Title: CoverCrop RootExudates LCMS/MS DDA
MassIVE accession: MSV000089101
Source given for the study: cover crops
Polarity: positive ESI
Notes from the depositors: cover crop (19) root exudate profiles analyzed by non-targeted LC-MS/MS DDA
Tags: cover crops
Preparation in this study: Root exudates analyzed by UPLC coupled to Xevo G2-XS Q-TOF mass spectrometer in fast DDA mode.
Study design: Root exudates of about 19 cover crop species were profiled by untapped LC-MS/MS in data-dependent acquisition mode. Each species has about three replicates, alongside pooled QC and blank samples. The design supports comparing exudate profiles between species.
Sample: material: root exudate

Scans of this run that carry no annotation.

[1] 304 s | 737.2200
MZ: [127.040,175.041,207.065,208.070,225.076,291.088,351.107,352.110,369.119,370.123]
height: [1,4,100,8,2,1,13,1,29,3]

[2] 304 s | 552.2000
MZ: [117.054,128.052,145.052,160.076,161.079,161.089,216.084,216.098,217.100,246.099,300.117,315.124,315.138,342.110,357.152,374.131,374.143,375.137,392.143,393.153,521.202,521.223]
height: [2,4,6,100,8,4,31,12,12,40,3,3,4,18,10,3,3,3,12,2,8,3]

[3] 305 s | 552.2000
MZ: [113.046,118.073,160.075,160.082,161.079,177.135,210.151,216.091,217.098,246.098,340.267,342.105,342.124,343.114,357.142,392.142,392.158,449.231,473.279,506.117,521.197,521.223]
height: [8,7,100,55,7,7,9,29,25,46,8,19,15,7,14,12,7,13,12,8,14,7]

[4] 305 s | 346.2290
MZ: [60.045,93.075,99.081,109.096,109.105,125.100,135.118,142.125,143.108,152.115,155.108,160.140,171.101,196.138,247.089,265.102,297.086,305.137,312.110,312.123,331.078,332.089]
height: [30,7,9,8,7,14,7,20,7,9,31,14,8,22,19,18,8,10,18,8,100,15]

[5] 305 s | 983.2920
MZ: [360.984,528.205,557.245,674.223,691.172,718.169,759.211,760.213,760.259,839.803,983.282]
height: [1,1,1,1,1,1,51,10,1,1,100]

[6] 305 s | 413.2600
MZ: [94.070,100.113,114.089,114.096,148.126,182.156,209.158,209.165,210.149,211.150,211.162,213.203,228.161,251.126,251.137,268.218,326.276,326.288,343.298,349.193,349.206,396.228]
height: [14,15,69,46,17,14,15,35,100,18,23,42,20,41,30,14,15,18,15,38,18,15]

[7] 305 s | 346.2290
MZ: [60.044,97.103,99.083,109.102,114.130,125.093,125.100,133.102,140.144,142.125,149.024,155.105,155.115,160.136,196.136,197.137,211.132,212.171,214.145,247.087,313.122,331.081]
height: [100,13,27,40,16,17,34,15,15,53,17,47,39,23,42,14,14,15,18,19,14,67]

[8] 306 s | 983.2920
MZ: [177.055,207.071,299.140,316.132,362.140,369.130,394.010,451.186,496.733,581.520,595.326,666.208,720.205,736.733,759.211,760.213,761.967,821.299,917.425,931.303,975.463,983.281]
height: [1,2,1,1,1,2,1,1,1,1,1,1,1,1,51,14,1,1,1,1,1,100]

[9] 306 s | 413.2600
MZ: [100.114,114.094,129.074,148.125,149.030,155.118,182.155,207.067,209.169,210.143,210.154,228.160,251.124,251.140,252.128,286.699,323.246,326.284,336.231,349.187,349.205,350.207]
height: [41,57,18,20,26,43,42,23,30,37,77,21,48,20,27,39,18,28,21,21,100,35]

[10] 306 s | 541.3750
MZ: [114.092,115.094,196.168,227.173,227.184,228.162,245.180,279.206,297.221,322.258,340.261,341.245,392.295,396.319,396.337,397.303,397.326,410.305,505.375,523.384,523.404,524.379]
height: [100,13,12,10,11,49,10,18,18,13,17,55,17,32,15,12,19,22,12,34,29,11]

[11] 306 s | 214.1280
MZ: [113.019,169.079,169.089,170.096,171.108,184.111,184.126,185.124,186.131,198.126,199.103,199.136,200.138,200.150]
height: [1,2,2,1,7,9,1,2,1,15,1,100,7,2]

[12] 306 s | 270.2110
MZ: [74.026,81.072,83.088,87.048,93.071,97.105,112.114,112.126,113.115,114.094,115.111,119.089,148.122,156.104,165.073,213.198,242.074,243.090,243.100,252.185,255.091,256.044]
height: [33,22,28,15,23,13,100,14,12,84,14,12,23,48,13,18,13,24,14,14,13,14]

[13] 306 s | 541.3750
MZ: [114.091,196.170,215.089,227.175,228.153,228.163,266.214,279.212,283.240,297.220,323.234,340.264,341.245,396.321,397.311,410.299,411.301,523.390,524.368,524.383,524.406,525.388]
height: [100,12,23,30,17,72,14,21,14,17,16,29,79,40,24,39,17,77,17,28,19,12]

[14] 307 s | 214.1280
MZ: [79.994,93.990,145.110,157.083,157.092,158.100,160.123,168.040,168.077,168.086,169.072,169.081,170.096,171.105,184.116,185.094,185.118,186.127,198.128,199.136,200.135,200.150]
height: [3,3,2,2,3,3,2,2,2,2,2,4,2,14,7,2,3,1,9,100,5,2]

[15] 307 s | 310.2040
MZ: [83.084,83.090,91.058,112.113,113.115,123.081,124.082,124.091,131.083,158.001,179.039,181.124,183.098,189.002,228.105,228.140,229.138,229.166,292.054,292.222,293.179,293.239]
height: [2,2,1,100,2,99,5,2,1,1,1,12,1,1,2,10,2,1,2,4,2,1]

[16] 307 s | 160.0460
MZ: [77.039,89.039,90.047,91.056,101.034,101.040,101.046,102.047,103.041,115.053,116.048,117.058,118.056,118.069,128.050,129.053,129.059,130.062,144.041,144.050,145.053,146.054]
height: [3,13,19,2,2,7,2,22,2,4,3,100,4,3,14,7,25,3,2,4,19,4]

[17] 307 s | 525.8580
MZ: [114.092,196.169,209.165,210.153,227.180,228.166,268.214,268.721,283.728,284.221,316.175,324.755,331.747,333.273,337.207,341.246,381.298,381.805,389.812,439.373,444.832,453.835]
height: [60,24,24,69,34,37,68,34,23,23,39,90,30,43,27,29,63,100,38,28,61,34]

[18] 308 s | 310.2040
MZ: [83.085,112.113,113.116,123.081,124.085,149.027,181.124,182.126,182.132,213.114,213.123,228.106,228.122,228.140,237.108,249.195,292.223,292.237,293.234]
height: [2,98,9,100,5,1,11,1,3,2,3,1,2,8,2,2,2,2,2]

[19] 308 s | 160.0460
MZ: [89.039,90.048,91.048,91.055,101.033,101.042,102.037,102.047,103.045,104.059,115.055,116.048,116.057,117.058,118.062,128.051,129.058,130.067,144.041,144.049,145.053,146.059]
height: [15,25,3,2,2,8,3,16,2,2,2,3,3,100,5,18,26,3,4,3,23,2]

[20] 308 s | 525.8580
MZ: [114.095,210.146,210.156,228.163,268.218,268.717,276.724,323.231,324.757,324.769,325.262,333.271,340.263,341.256,381.297,389.803,436.332,445.342,453.342,453.829,454.345,483.221]
height: [71,47,71,46,50,32,27,28,73,65,46,48,50,41,100,37,28,39,35,44,36,45]

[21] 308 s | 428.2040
MZ: [100.112,114.090,166.124,182.149,210.143,210.152,227.126,227.181,228.158,255.089,266.197,266.214,267.216,283.237,284.225,301.248,355.122,368.153,410.187,410.297,411.105,426.411]
height: [16,18,30,18,28,100,8,14,21,9,13,96,16,9,14,23,9,12,10,12,27,15]

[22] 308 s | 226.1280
MZ: [84.089,98.963,116.052,130.083,158.104,170.097,170.106,171.106,171.115,181.089,181.098,182.098,184.109,185.117,195.108,196.114,197.115,197.123,210.128,211.136,212.140,218.106]
height: [1,2,2,2,2,4,2,5,2,8,2,8,2,1,2,91,10,6,30,100,17,2]

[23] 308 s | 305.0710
MZ: [96.081,107.053,125.095,133.109,134.099,135.077,136.111,137.086,143.091,158.100,162.088,189.009,190.128,190.168,221.019,250.043,260.204,265.056,270.198,273.070,288.193,288.206]
height: [19,11,18,18,26,9,47,28,16,21,10,16,15,11,11,9,21,11,11,9,100,41]

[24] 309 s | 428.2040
MZ: [100.116,166.127,167.126,182.152,185.140,210.149,210.158,211.154,212.214,227.172,227.184,228.164,266.213,266.229,267.210,284.224,317.176,393.270,393.289,410.297,411.101,411.123]
height: [17,25,9,8,8,99,36,9,11,9,11,24,100,21,10,19,15,15,11,11,9,8]

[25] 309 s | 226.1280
MZ: [112.115,144.081,157.087,157.103,158.094,170.064,170.097,181.091,182.095,184.114,184.121,195.099,196.092,196.112,197.114,197.126,198.122,210.128,211.136,212.132,212.142,226.128]
height: [3,2,2,2,2,2,7,6,7,2,2,2,4,55,5,2,2,40,100,2,7,2]

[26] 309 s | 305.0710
MZ: [96.076,105.069,119.085,119.092,121.090,122.065,130.072,133.089,133.102,137.087,143.082,145.109,154.063,159.044,162.089,181.067,188.995,190.128,253.905,270.186,273.087,288.196]
height: [10,9,9,9,9,10,7,8,9,42,8,11,8,13,13,18,8,14,10,9,9,100]

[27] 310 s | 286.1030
MZ: [130.065,142.063,143.061,143.074,144.081,145.084,155.063,169.076,170.074,245.104,257.109,269.106,269.116,270.113,271.113]
height: [25,3,8,3,100,7,7,74,2,3,5,13,8,4,13]

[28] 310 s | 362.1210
MZ: [145.055,154.065,155.071,160.076,169.075,171.092,243.094,256.100,257.107,258.111,269.108,271.115,284.119]
height: [2,19,1,4,2,13,2,10,100,22,2,2,2]

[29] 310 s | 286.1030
MZ: [115.056,117.069,130.064,130.070,142.063,143.063,144.081,145.084,155.062,169.076,170.079,243.098,245.116,256.095,257.111,259.117,259.129,269.105,269.121,270.114,271.114,272.117]
height: [4,3,18,5,4,16,100,8,5,74,6,2,4,4,2,2,2,14,4,6,16,3]

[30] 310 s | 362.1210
MZ: [145.051,154.065,155.071,160.077,169.077,171.092,243.092,256.098,257.107,258.112,259.119,269.109,270.109,271.111,284.119,286.136]
height: [2,16,1,3,4,10,1,9,100,23,1,2,1,1,3,2]

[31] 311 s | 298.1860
MZ: [100.040,103.056,105.071,106.068,107.075,120.084,121.068,122.097,135.081,150.127,164.128,175.086,186.090,199.112,200.110,201.115,202.126,204.181,216.139,217.144,271.087,283.194]
height: [1,1,3,2,7,2,1,42,1,1,1,1,2,2,1,35,2,1,100,13,1,15]

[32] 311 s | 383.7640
MZ: [100.112,110.063,114.092,115.097,121.098,128.081,148.124,155.127,155.137,166.128,182.153,184.072,196.174,209.164,210.143,212.178,213.196,220.182,227.174,244.196,322.245,340.264]
height: [15,7,100,10,5,6,5,8,6,6,7,7,18,7,14,6,10,7,9,7,6,11]

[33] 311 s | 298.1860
MZ: [107.052,107.071,107.077,122.097,123.103,130.076,199.111,200.105,200.119,201.116,202.120,204.176,211.091,216.138,217.139,217.152,258.095,262.230,271.080,271.097,283.197,284.193]
height: [1,3,2,31,4,1,1,1,1,33,4,1,1,100,5,6,2,1,2,2,13,2]

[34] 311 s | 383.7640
MZ: [96.084,100.116,104.106,112.113,114.092,121.106,148.119,155.128,155.140,164.143,175.117,184.078,196.168,210.149,213.197,227.176,253.102,266.209,302.130,326.279,326.300,331.149]
height: [7,11,9,8,100,7,9,7,10,7,7,13,11,7,14,13,8,8,6,6,9,8]

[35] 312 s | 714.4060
MZ: [183.147,183.157,211.146,225.083,264.172,282.187,336.194,379.238,421.276,421.298,433.243,434.250,464.316,464.340,492.316,493.308,493.332,546.330,547.323,549.337,643.384,696.418]
height: [2,5,12,2,3,3,1,4,2,1,100,18,3,1,5,2,1,6,1,6,2,2]

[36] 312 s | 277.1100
MZ: [81.066,85.028,93.075,114.095,118.068,119.085,135.086,151.925,155.004,173.060,173.073,176.152,201.049,203.100,203.162,216.037,232.065,235.086,242.197,246.082,250.217,260.169]
height: [41,60,38,69,66,60,82,46,52,49,59,36,100,81,37,36,51,52,66,50,36,43]

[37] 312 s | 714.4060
MZ: [183.154,211.143,268.163,282.177,336.187,379.235,433.243,434.247,464.327,492.311,521.342,524.677,546.315,546.339,547.336,549.337,549.360,550.325,613.268,643.386,693.003,696.391]
height: [8,6,2,2,1,4,100,18,3,5,2,1,2,8,2,7,2,1,1,1,2,1]

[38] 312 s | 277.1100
MZ: [77.034,95.090,105.030,105.037,105.042,106.039,121.070,132.094,134.975,166.135,173.047,176.102,184.060,198.076,201.041,201.050,216.030,222.109,231.104,249.097,259.125,260.194]
height: [50,42,42,42,57,31,48,49,46,30,34,37,30,33,76,100,30,43,30,86,46,51]

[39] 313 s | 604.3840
MZ: [84.084,112.116,150.062,172.133,172.141,184.076,196.138,300.111,312.112,313.199,333.273,358.185,376.189,423.663,446.170,447.185,574.289]
height: [30,33,20,100,48,34,23,36,22,20,25,50,27,24,29,29,21]

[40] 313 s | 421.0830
MZ: [84.042,91.060,106.069,112.113,114.042,114.092,133.100,158.103,179.101,180.068,184.089,191.036,195.163,207.067,208.069,227.175,265.105,265.117,266.112,305.108,361.233,381.292]
height: [9,12,9,16,8,23,12,19,9,12,11,8,9,81,13,10,100,56,18,23,9,8]

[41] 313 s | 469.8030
MZ: [114.090,122.066,149.028,155.127,207.063,209.172,210.147,212.173,228.160,229.085,245.187,268.211,268.709,268.736,276.726,288.145,323.229,324.758,325.260,336.226,341.254,435.340]
height: [100,23,29,18,23,21,48,23,21,17,46,31,35,20,37,22,25,28,41,29,47,29]

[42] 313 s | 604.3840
MZ: [132.088,172.135,262.070,271.117,342.125,358.209,410.759,418.221,452.173,490.238,540.371,540.386,540.882,558.263,594.909]
height: [13,100,17,17,13,13,15,14,13,17,15,14,13,16,14]

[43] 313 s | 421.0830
MZ: [107.086,112.123,114.095,124.085,133.099,149.030,160.074,180.070,182.154,189.056,196.144,207.067,209.040,212.131,229.052,229.060,265.108,266.107,266.116,269.088,358.159,363.189]
height: [6,8,10,9,9,13,8,10,6,19,6,57,9,10,7,7,100,22,9,17,7,11]

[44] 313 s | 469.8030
MZ: [108.041,114.090,114.098,128.075,182.155,196.174,210.152,212.179,228.157,229.093,245.185,262.180,268.211,268.247,268.718,276.726,333.268,338.735,341.244,358.271,435.337,439.369]
height: [22,93,79,32,25,29,88,21,31,34,22,21,100,24,57,22,47,23,43,25,27,27]

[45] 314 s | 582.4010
MZ: [114.094,131.122,196.167,209.166,227.177,228.157,268.221,324.764,341.244,397.797,435.336,438.349,453.346,453.826,501.379,509.876,510.383,510.874,517.370,548.427,567.433,582.406]
height: [100,34,41,62,40,39,75,62,43,32,33,74,81,34,45,65,90,63,45,69,39,46]

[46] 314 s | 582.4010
MZ: [114.092,196.166,227.176,268.228,324.750,341.241,358.283,381.303,396.800,397.304,437.839,444.833,453.337,453.826,454.339,501.872,509.892,510.383,510.865,511.387,527.856,573.916]
height: [34,19,24,25,27,29,31,26,20,17,33,24,36,19,64,19,43,100,19,17,17,37]

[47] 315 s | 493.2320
MZ: [130.065,145.076,158.090,160.077,187.123,258.172,276.125,300.147,301.153,302.161,303.164,431.220,432.221]
height: [1,2,1,3,2,3,2,2,18,100,11,5,1]

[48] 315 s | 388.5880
MZ: [100.113,114.091,114.100,119.095,145.086,148.121,157.075,158.968,178.071,182.156,194.149,196.169,196.181,209.165,210.147,213.198,220.187,228.156,229.052,323.233,324.242,326.274]
height: [14,100,22,8,8,18,8,8,8,16,8,30,12,19,15,20,21,9,13,9,9,18]

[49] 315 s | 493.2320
MZ: [130.064,145.076,158.093,160.077,187.118,258.173,276.125,300.147,301.153,302.161,303.164,431.219,432.220]
height: [1,2,1,2,2,3,1,3,18,100,11,6,1]

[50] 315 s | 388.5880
MZ: [100.113,114.091,141.111,148.120,155.126,155.134,162.123,182.156,187.096,196.168,206.126,209.162,210.149,213.195,213.205,220.181,268.213,276.721,323.227,326.287,333.261,370.181]
height: [10,100,11,20,10,13,9,29,13,11,10,9,9,21,16,9,10,18,12,10,10,11]

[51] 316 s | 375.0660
MZ: [119.049,147.043,148.052,175.038,176.043,207.065,207.077,215.123,245.067,245.079,270.056,271.056,276.084,284.059,285.065,298.046,313.060,329.052,329.066,343.086,344.081,361.095]
height: [32,17,29,60,44,44,26,16,44,27,53,17,22,87,78,34,100,25,13,14,81,15]

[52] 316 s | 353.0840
MZ: [91.042,146.026,170.025,172.037,172.047,202.048,205.076,206.079,218.085,233.066,233.079,234.079,235.088,246.079,248.073,261.067,262.073,263.080,264.083,278.076,291.077,293.096]
height: [4,10,5,12,6,3,5,3,13,5,4,31,9,7,11,19,100,43,4,6,6,5]

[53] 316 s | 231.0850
MZ: [60.057,70.066,102.044,117.058,117.065,118.071,128.048,129.075,130.064,130.071,131.038,145.077,149.062,160.082,160.120,170.068,185.090,189.090,190.158,204.086,216.081,217.092]
height: [24,100,21,73,42,38,43,21,24,23,27,24,63,30,22,23,23,31,21,21,26,92]

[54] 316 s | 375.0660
MZ: [95.089,166.076,167.034,175.038,207.070,208.070,245.071,258.071,258.086,270.056,270.066,284.051,284.062,285.061,285.072,312.054,313.062,314.061,329.046,329.063,345.092,361.110]
height: [12,8,8,23,8,18,44,8,8,32,19,29,23,29,22,15,100,15,22,16,8,10]

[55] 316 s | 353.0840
MZ: [91.040,91.046,146.025,172.040,202.048,205.076,206.080,218.085,219.088,233.073,234.078,235.077,235.087,246.078,248.066,248.080,261.065,262.074,263.081,264.088,278.077,291.078]
height: [3,3,7,12,3,8,4,12,3,8,25,2,5,5,5,6,12,100,34,3,6,5]

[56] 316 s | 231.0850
MZ: [70.067,77.042,95.061,117.062,118.065,129.062,129.072,145.058,145.072,146.100,149.056,158.077,160.078,173.088,173.127,174.091,185.085,188.051,204.082,204.095,215.168,217.094]
height: [43,26,29,27,33,34,29,27,44,30,32,29,81,32,36,27,29,31,44,67,26,100]

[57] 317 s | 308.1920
MZ: [122.060,136.075,178.124,179.130,192.140,206.154,262.217,263.082,263.221,290.211,291.214]
height: [2,3,1,4,2,1,12,5,2,100,17]

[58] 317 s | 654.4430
MZ: [114.091,184.075,227.172,228.158,228.169,279.204,340.263,341.242,395.331,397.319,409.317,413.344,454.339,509.401,509.417,510.435,523.387,524.370,524.391,636.471,637.444,637.472]
height: [26,26,12,19,18,11,33,33,11,18,12,32,35,24,12,14,15,12,37,100,43,32]

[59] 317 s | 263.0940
MZ: [98.099,115.055,118.068,137.092,156.051,159.110,166.128,169.041,171.079,175.040,175.150,180.080,189.152,205.081,206.089,216.051,217.079,218.155,218.188,220.142,235.088,246.169]
height: [30,29,24,30,49,36,24,25,26,26,24,33,25,65,100,33,43,30,27,29,36,33]

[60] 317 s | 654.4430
MZ: [114.094,184.077,227.177,228.166,341.252,342.249,358.279,396.319,397.318,413.346,413.362,454.322,509.403,523.378,524.369,524.396,597.432,636.477,637.449,637.480,638.469,654.438]
height: [17,13,23,9,27,10,10,16,12,17,15,26,11,12,9,12,14,84,14,32,9,100]
